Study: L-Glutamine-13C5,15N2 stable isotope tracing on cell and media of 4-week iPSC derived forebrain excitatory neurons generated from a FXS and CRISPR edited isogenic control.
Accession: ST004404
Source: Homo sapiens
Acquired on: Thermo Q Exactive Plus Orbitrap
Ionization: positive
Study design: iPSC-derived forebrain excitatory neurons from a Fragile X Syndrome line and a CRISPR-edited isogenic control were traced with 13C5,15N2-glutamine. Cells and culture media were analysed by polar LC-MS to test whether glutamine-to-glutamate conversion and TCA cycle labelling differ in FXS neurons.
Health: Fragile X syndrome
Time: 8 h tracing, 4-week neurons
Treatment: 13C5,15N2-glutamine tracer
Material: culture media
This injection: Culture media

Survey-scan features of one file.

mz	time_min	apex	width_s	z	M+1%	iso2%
611.185	2.07	2.5e6	27	1	50	20
118.065	2.07	2.2e6	10	-	-	-
402.248	2.07	2.2e6	10	1	15	-
91.055	2.07	1.8e6	10	-	-	-
369.169	2.07	1.8e6	8	1	16	-
113.060	2.07	1.6e6	11	-	-	-
97.065	2.07	1.6e6	28	-	-	-
400.233	2.07	1.5e6	11	1	24	-
318.191	2.07	1.3e6	10	-	-	-
385.164	2.07	1.2e6	13	-	-	-
121.101	2.07	1.2e6	27	-	-	-
281.102	2.07	1.2e6	8	-	-	-
415.212	2.07	1.1e6	8	-	-	-
746.605	2.07	1.1e6	20	-	-	-
249.112	2.07	1.0e6	11	-	-	-
227.128	2.07	1.0e6	13	-	-	-
243.183	2.09	7.7e6	8	2	27	-
283.118	2.09	7.0e6	14	1	15	-
403.175	2.09	4.0e6	13	1	22	-
87.045	2.09	3.5e6	14	-	-	-
184.073	2.09	2.3e6	21	-	-	-
420.201	2.09	2.0e6	13	1	33	-
684.203	2.09	2.0e6	30	1	57	-
255.159	2.09	1.6e6	13	-	-	-
448.233	2.09	1.5e6	21	1	35	-
86.097	2.09	1.4e6	8	-	-	-
95.086	2.09	1.4e6	10	-	-	-
265.107	2.09	1.3e6	14	-	-	-
111.081	2.09	1.3e6	27	-	-	-
177.091	2.09	1.3e6	14	-	-	-
109.102	2.09	1.2e6	27	-	-	-
316.212	2.11	1.0e7	10	1	17	-
328.233	2.11	7.5e6	10	1	16	9
254.160	2.11	3.4e6	11	-	-	-
470.143	2.11	2.4e6	10	1	21	-
298.186	2.11	2.2e6	11	-	-	-
240.159	2.11	1.6e6	10	-	-	-
165.091	2.11	1.3e6	26	-	-	-
327.159	2.11	1.3e6	14	-	-	-
269.138	2.11	1.1e6	18	-	-	-
419.170	2.11	1.1e6	11	-	-	-
284.207	2.14	4.3e8	10	1	13	2
267.180	2.14	2.3e7	11	1	13	-
312.238	2.14	5.0e6	8	-	-	-
191.128	2.14	2.4e6	16	-	-	-
193.144	2.14	1.7e6	14	-	-	-
285.204	2.14	1.0e6	8	-	-	-
240.180	2.16	9.1e8	11	1	11	1
223.154	2.16	2.0e8	11	1	11	1
103.076	2.16	4.8e7	20	1	6	-
268.212	2.16	2.2e7	11	1	14	1
147.102	2.16	2.2e7	14	1	8	-
241.178	2.16	3.6e6	13	-	-	-
177.112	2.16	2.6e6	24	-	-	-
401.159	2.16	2.0e6	14	1	19	-
210.170	2.16	1.4e6	20	-	-	-
331.205	2.16	1.1e6	11	-	-	-
241.165	2.18	2.0e6	14	-	-	-
703.575	2.21	4.4e6	23	1	38	13
731.606	2.21	2.0e6	30	1	55	-
217.122	2.21	1.5e6	24	-	-	-
115.076	2.21	1.1e6	27	-	-	-
160.043	2.23	8.9e6	10	1	6	5
335.106	2.23	7.6e6	9	1	19	-
176.071	2.23	5.4e6	9	1	12	-
123.081	2.23	3.8e6	23	-	-	-
289.162	2.23	1.7e6	6	-	-	-
245.136	2.23	1.3e6	14	-	-	-
240.154	2.23	1.2e6	11	-	-	-
179.128	2.23	1.1e6	21	-	-	-
114.038	2.23	1.0e6	10	-	-	-
496.340	2.26	3.3e6	9	1	22	-
380.164	2.26	1.9e6	13	1	20	-
253.164	2.28	1.1e7	11	1	11	-
270.191	2.28	1.0e7	11	1	12	-
89.060	2.28	1.9e6	14	-	-	-
254.196	2.30	5.6e6	9	1	11	-
112.087	2.30	2.2e6	6	-	-	-
105.070	2.30	2.0e6	10	-	-	-
209.138	2.33	1.1e8	13	1	10	1
226.165	2.33	2.1e7	11	1	8	-
244.191	2.33	5.8e6	9	1	13	-
226.180	2.35	1.2e7	9	1	16	-
228.196	2.35	3.1e6	26	1	15	-
388.254	2.35	1.1e6	9	-	-	-
758.221	2.35	1.0e6	56	1	68	-
302.196	2.40	6.8e6	7	1	15	-
133.086	2.40	5.1e6	14	1	8	5
89.060	2.40	3.5e6	10	-	-	-
130.086	2.40	2.8e6	14	1	8	-
558.248	2.40	1.6e6	6	-	-	-
344.228	2.40	1.5e6	7	-	-	-
283.175	2.40	1.2e6	6	-	-	-
526.222	2.40	1.2e6	4	-	-	-
165.112	2.42	6.1e7	9	1	8	1
182.139	2.42	1.0e7	11	1	7	2
177.127	2.42	4.8e6	17	1	12	-
239.149	2.42	3.7e6	9	-	-	-
192.159	2.42	3.1e6	10	1	9	-
161.096	2.42	3.0e6	10	1	11	-
